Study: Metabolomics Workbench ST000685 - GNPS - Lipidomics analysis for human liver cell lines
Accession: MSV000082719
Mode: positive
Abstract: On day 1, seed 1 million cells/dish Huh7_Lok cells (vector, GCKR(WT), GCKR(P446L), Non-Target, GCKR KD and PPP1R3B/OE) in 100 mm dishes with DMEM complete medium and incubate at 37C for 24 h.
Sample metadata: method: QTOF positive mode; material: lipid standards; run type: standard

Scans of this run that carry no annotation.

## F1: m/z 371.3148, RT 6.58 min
59.0614  685
71.0853  427
73.0390  312
73.0492  519
81.0696  219
101.0598  2281
111.0431  619
129.0542  9004
147.0638  2655
198.1265  513
241.1817  2077
250.9670  1476
253.8986  387
259.1895  783
266.9979  2053
268.2638  996
310.9076  1501
325.9991  878
354.3458  458
355.0634  2748
355.2177  1146
371.3173  9999

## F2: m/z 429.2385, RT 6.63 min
59.0710  94
81.0715  66
88.1135  144
208.9530  71
264.9868  80
310.2803  485
326.9614  177
368.9264  188
369.2355  94
369.7688  330
378.2737  262
378.7744  95
429.2380  9999

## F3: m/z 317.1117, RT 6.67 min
98.9792  1561
112.0833  222
121.0267  710
149.0226  4938
211.0967  304
256.9641  6904
257.1566  336
274.9711  2429
317.1130  9999

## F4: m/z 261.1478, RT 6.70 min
71.9545  261
98.9749  9999
99.9802  2666
116.9880  1498
140.0012  2366
140.9748  730
141.0037  2831
158.0078  1612
158.9945  323
159.0314  1746
159.9951  973
160.0380  973
177.0415  205
177.0518  614
200.0611  870
201.0583  1526
220.0226  913

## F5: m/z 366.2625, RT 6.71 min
88.1128  9999
366.2632  1002

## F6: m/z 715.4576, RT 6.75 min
136.9302  96
192.9595  100
389.1779  111
443.7848  61
445.2020  1804
463.2118  1179
481.2253  55
579.5353  55
617.4905  171
715.4592  9999

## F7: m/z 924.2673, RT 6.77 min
207.0315  78
223.0631  190
266.9995  169
281.0507  431
285.0073  87
297.0816  233
299.0628  133
341.0185  649
355.0689  2301
359.0289  165
371.1008  2033
415.0369  71
429.0878  1748
445.1188  1276
503.1084  313
519.1395  231
593.1708  100
651.1500  153
820.4390  94
873.1945  152
889.2344  964
924.2709  9999

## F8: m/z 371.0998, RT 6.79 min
73.0488  1864
88.1152  471
101.0589  1452
111.0435  1620
129.0533  6688
147.0640  1695
241.1774  1072
250.9638  597
259.1909  1491
266.9973  5897
268.2621  1337
268.9762  1338
281.0518  2316
285.0080  2278
288.9934  534
299.0609  516
310.9871  443
325.9993  736
353.2642  708
355.0694  9999
355.2173  828
371.1010  6139

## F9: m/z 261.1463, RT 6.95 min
54.9908  243
98.9754  9999
99.9783  1639
117.9862  712
139.9977  1583
140.9660  778
141.0039  3730
141.0381  584
158.0132  824
158.9895  207
159.0145  207
159.0301  827
159.9948  622
160.0353  2972
173.1358  647
201.0055  697
201.0645  930
244.0936  1024

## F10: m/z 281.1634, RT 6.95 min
121.0276  271
122.0319  549
123.0340  433
149.0225  5112
150.0261  7431
151.0275  9999
206.0888  604
207.0902  1422
281.1645  1262

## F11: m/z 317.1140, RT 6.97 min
88.1126  137
98.9732  655
128.9523  249
137.0686  257
154.9291  182
214.9557  268
214.9753  429
256.9640  5102
274.9785  1122
292.9910  657
298.8932  126
300.2538  1014
317.1151  9999

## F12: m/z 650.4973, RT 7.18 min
334.2419  2218
352.2524  1065
370.2638  152
394.2638  282
542.4634  261
560.4705  87
572.4704  326
574.5189  73
590.4850  174
602.4797  102
632.4909  154
650.5034  9999

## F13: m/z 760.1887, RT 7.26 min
184.0716  1107
253.2525  252
445.2039  598
463.2139  372
490.2564  394
492.3452  3720
579.5323  9999
603.9008  1156
625.4205  1874
628.2684  1794
671.3117  1493
715.4532  2274
717.4642  721
739.0312  1737
758.0898  212
758.5045  1019

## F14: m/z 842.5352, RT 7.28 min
146.9832  82
262.0504  548
263.0500  307
264.0482  353
430.2445  94
455.2071  96
571.2457  162
579.5298  292
580.5306  95
601.5163  796
725.5100  737
741.4920  123
782.4597  292
782.4975  95
784.5818  3589
784.8741  126
800.5544  200
839.8153  262
839.9135  98
842.5392  9999

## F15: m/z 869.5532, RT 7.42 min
579.5347  174
601.5157  524
725.5090  1182
784.5826  6850
869.5607  9999

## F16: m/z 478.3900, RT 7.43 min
88.1128  9999
371.0947  219
445.1270  240
478.3917  3730

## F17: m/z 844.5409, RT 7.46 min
146.9814  95
579.5348  142
601.5149  443
603.5212  124
725.5071  900
727.5146  283
784.5811  3979
786.5897  1423
844.5397  9999

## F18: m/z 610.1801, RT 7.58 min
73.0472  178
221.0834  714
239.1014  371
266.9967  892
281.0491  920
283.2632  308
285.0089  125
299.0613  178
311.2594  121
311.2994  151
313.2754  334
337.2747  514
339.2870  200
355.0698  5839
371.0953  121
400.9810  830
415.0378  792
489.0525  594
575.5021  1385
610.1820  9999

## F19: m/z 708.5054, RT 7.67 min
309.2770  426
311.2822  128
311.2994  214
439.1985  339
495.2670  1474
551.3251  2438
593.5432  295
607.3884  3315
663.4509  6171
706.2087  258
708.5093  9999

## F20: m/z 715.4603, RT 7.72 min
136.9297  192
192.9556  97
211.0923  62
407.1813  152
445.2021  1949
463.2115  1346
552.4992  63
585.4849  52
602.5502  343
633.4882  108
655.1303  82
655.1537  55
655.7373  220
715.4579  9999

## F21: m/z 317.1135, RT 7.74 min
88.1119  313
98.9761  442
210.1022  483
256.9254  356
256.9645  8227
256.9875  1129
257.1189  535
257.2463  535
274.9784  3471
292.9838  571
299.1763  577
317.1139  9999

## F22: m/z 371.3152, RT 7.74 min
55.0556  531
71.0905  696
73.0467  1316
83.0500  802
101.0588  1687
111.0452  3972
129.0535  9999
147.0641  5404
199.1360  466
241.1809  3886
250.9701  1307
259.1890  1594
266.9969  4627
268.2603  270
268.9796  271
281.0501  1936
285.0078  1765
298.9932  856
325.9962  298
355.0688  6734
355.2224  933
371.3159  9859

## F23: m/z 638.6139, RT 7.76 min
283.2627  1522
309.2772  127
311.2927  934
311.3158  51
603.5284  177
638.6068  9999

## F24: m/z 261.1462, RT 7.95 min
71.9496  279
98.9756  9999
99.9784  2724
116.9850  1219
140.0018  2724
140.9621  279
141.0039  1868
141.0149  390
141.0403  669
158.9245  237
158.9949  1095
159.0314  2963
159.9992  1099
160.0354  2377
177.0437  812
178.0154  251
178.0473  1128
178.9608  251
200.0606  664
201.0223  999
201.0639  1099
220.0911  766

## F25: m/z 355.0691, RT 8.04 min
73.0480  945
166.0783  651
172.8999  498
186.9978  518
199.0732  535
216.8888  837
234.9052  2178
234.9230  1162
258.9131  407
266.9975  2374
268.9819  622
273.1772  418
294.8632  1953
294.9238  2170
295.0189  651
295.1462  868
295.2116  434
312.9339  894
327.1170  914
338.2149  697
338.3138  1395
355.0707  9999

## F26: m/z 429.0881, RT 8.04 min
80.9489  2394
88.1099  3872
147.0658  5163
185.1166  2896
212.9326  2330
296.2917  1833
308.8157  3740
309.1717  936
309.2089  936
310.2760  8670
324.1856  1917
324.9827  2878
332.8700  3885
341.0129  6880
368.8531  4089
371.1641  9999
386.8607  3140
429.0878  8541

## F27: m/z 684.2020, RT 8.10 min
73.0475  85
147.0648  118
207.0322  179
221.0825  478
223.0635  64
225.0425  97
239.0942  66
266.9974  157
281.0503  275
295.1020  140
299.0588  73
324.9868  76
341.0171  1523
355.0686  1238
359.0276  343
400.9827  216
429.0876  2712
475.0007  88
489.0554  114
580.5389  82
682.0025  83
684.2021  9999

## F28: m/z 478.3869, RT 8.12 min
88.1126  9999
478.3879  3374

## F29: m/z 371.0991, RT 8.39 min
57.0719  207
59.0611  332
71.0868  215
73.0478  1316
88.1123  203
101.0595  552
111.0437  765
129.0538  3488
147.0645  975
149.0426  251
241.1799  853
250.9659  995
259.1878  1011
266.9993  5512
268.2631  370
268.9784  885
281.0489  1217
285.0088  1540
299.0620  288
355.0696  9999
355.2164  407
371.1013  4912

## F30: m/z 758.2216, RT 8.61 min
147.0647  136
149.0434  79
207.0314  94
221.0832  325
225.0416  60
239.0940  54
266.9987  67
281.0502  1504
295.1028  93
299.0609  383
326.9648  129
341.0173  677
355.0691  568
359.0275  162
415.0358  593
429.0878  959
475.0028  52
503.1066  1345
741.1943  67
755.7786  73
758.2211  9999
